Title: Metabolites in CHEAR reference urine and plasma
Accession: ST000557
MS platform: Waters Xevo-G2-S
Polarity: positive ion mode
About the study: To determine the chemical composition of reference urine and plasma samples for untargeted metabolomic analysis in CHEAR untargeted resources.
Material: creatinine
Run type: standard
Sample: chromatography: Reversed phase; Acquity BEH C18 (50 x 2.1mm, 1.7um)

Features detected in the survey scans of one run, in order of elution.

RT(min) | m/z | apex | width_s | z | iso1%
2.92 | 141.000 | 1.6e2 | 9 | - | -
2.92 | 186.985 | 8.5e1 | 6 | - | -
2.94 | 119.520 | 1.1e2 | 13 | - | -
2.94 | 289.886 | 1.0e2 | 15 | - | -
2.94 | 328.920 | 9.7e1 | 10 | - | -
2.96 | 157.010 | 1.0e2 | 7 | - | -
2.96 | 111.530 | 9.9e1 | 10 | - | -
2.97 | 99.020 | 1.6e2 | 9 | - | -
2.97 | 140.987 | 1.2e2 | 9 | - | -
2.99 | 174.964 | 1.3e2 | 10 | - | -
3.01 | 165.994 | 1.4e2 | 13 | - | -
3.01 | 114.969 | 9.4e1 | 7 | - | -
3.01 | 159.971 | 9.1e1 | 9 | - | -
3.01 | 108.018 | 7.7e1 | 8 | - | -
3.02 | 223.989 | 1.4e2 | 6 | - | -
3.02 | 194.118 | 1.3e2 | 16 | - | -
3.02 | 157.006 | 1.1e2 | 17 | - | -
3.04 | 289.895 | 1.2e2 | 13 | - | -
3.06 | 185.014 | 1.5e2 | 13 | - | -
3.06 | 91.008 | 1.3e2 | 12 | - | -
3.06 | 138.127 | 1.0e2 | 9 | - | -
3.06 | 172.974 | 9.3e1 | 8 | - | -
3.08 | 139.006 | 1.5e2 | 11 | - | -
3.08 | 163.994 | 9.5e1 | 12 | - | -
3.09 | 157.000 | 1.4e2 | 16 | - | -
3.11 | 152.990 | 1.1e2 | 7 | - | -
3.13 | 287.913 | 1.5e2 | 9 | - | -
3.18 | 146.968 | 1.6e2 | 11 | - | -
3.18 | 89.928 | 6.1e1 | 7 | - | -
3.20 | 180.984 | 1.3e2 | 6 | - | -
3.23 | 90.501 | 1.6e2 | 6 | - | -
3.23 | 133.066 | 1.5e2 | 8 | - | -
3.25 | 96.969 | 1.6e2 | 12 | - | -
3.25 | 279.069 | 1.5e2 | 5 | - | -
3.27 | 113.019 | 1.2e2 | 25 | - | -
3.27 | 163.983 | 7.9e1 | 7 | - | -
3.28 | 136.061 | 1.4e2 | 11 | - | -
3.28 | 116.079 | 5.5e1 | 9 | - | -
3.32 | 239.888 | 8.3e1 | 9 | - | -
3.32 | 111.966 | 8.2e1 | 16 | - | -
3.32 | 201.984 | 8.1e1 | 7 | - | -
3.33 | 89.008 | 1.4e2 | 21 | - | -
3.33 | 139.006 | 1.2e2 | 13 | - | -
3.35 | 167.942 | 9.4e1 | 8 | - | -
3.37 | 280.096 | 9.2e1 | 9 | - | -
3.38 | 243.288 | 1.4e2 | 5 | - | -
3.38 | 280.107 | 9.7e1 | 6 | - | -
3.38 | 120.013 | 8.7e1 | 20 | - | -
3.40 | 100.515 | 1.5e2 | 16 | - | -
3.40 | 108.023 | 1.4e2 | 14 | - | -
3.40 | 282.930 | 1.4e2 | 7 | - | -
3.40 | 138.980 | 1.3e2 | 9 | - | -
3.40 | 113.015 | 1.1e2 | 10 | - | -
3.40 | 140.991 | 9.8e1 | 6 | - | -
3.42 | 111.153 | 1.2e2 | 10 | - | -
3.46 | 193.938 | 1.5e2 | 6 | - | -
3.47 | 133.057 | 1.4e2 | 16 | - | -
3.49 | 102.041 | 1.2e2 | 9 | - | -
3.49 | 339.859 | 1.2e2 | 7 | - | -
3.49 | 165.983 | 1.0e2 | 11 | - | -
3.49 | 184.973 | 1.0e2 | 11 | - | -
3.51 | 96.970 | 8.2e1 | 11 | - | -
3.51 | 839.102 | 5.3e1 | 10 | - | -
3.52 | 98.987 | 1.6e2 | 14 | - | -
3.52 | 109.996 | 8.1e1 | 13 | - | -
3.52 | 195.997 | 7.5e1 | 10 | - | -
3.56 | 137.964 | 9.6e1 | 13 | - | -
3.58 | 88.505 | 1.5e2 | 11 | - | -
3.58 | 112.517 | 1.4e2 | 5 | - | -
3.58 | 284.908 | 1.2e2 | 8 | - | -
3.58 | 165.992 | 8.2e1 | 4 | - | -
3.59 | 97.966 | 1.3e2 | 8 | - | -
3.61 | 135.992 | 1.5e2 | 16 | - | -
3.61 | 119.014 | 1.0e2 | 11 | - | -
3.63 | 174.954 | 1.4e2 | 11 | - | -
3.63 | 110.655 | 7.8e1 | 17 | - | -
3.64 | 180.980 | 1.0e2 | 10 | - | -
3.64 | 241.901 | 8.6e1 | 11 | - | -
3.66 | 146.990 | 1.6e2 | 6 | - | -
3.66 | 102.031 | 1.4e2 | 24 | - | -
3.66 | 108.020 | 1.2e2 | 7 | - | -
3.66 | 223.985 | 1.1e2 | 14 | - | -
3.69 | 110.106 | 9.4e1 | 6 | - | -
3.71 | 171.151 | 1.5e2 | 12 | - | -
3.71 | 221.025 | 1.3e2 | 9 | - | -
3.71 | 293.850 | 1.0e2 | 9 | - | -
3.71 | 138.978 | 7.9e1 | 17 | - | -
3.71 | 131.543 | 6.8e1 | 6 | - | -
3.73 | 111.517 | 1.5e2 | 11 | - | -
3.73 | 118.088 | 1.2e2 | 18 | - | -
3.73 | 97.511 | 8.2e1 | 9 | - | -
3.75 | 138.996 | 1.4e2 | 10 | - | -
3.75 | 126.971 | 9.7e1 | 10 | - | -
3.75 | 139.004 | 9.2e1 | 8 | - | -
3.78 | 109.525 | 1.0e2 | 6 | - | -
3.83 | 131.534 | 1.2e2 | 6 | - | -
3.85 | 105.953 | 1.3e2 | 8 | - | -
3.87 | 157.087 | 1.3e2 | 5 | - | -
3.87 | 365.132 | 9.0e1 | 6 | - | -
3.88 | 90.978 | 1.5e2 | 7 | - | -
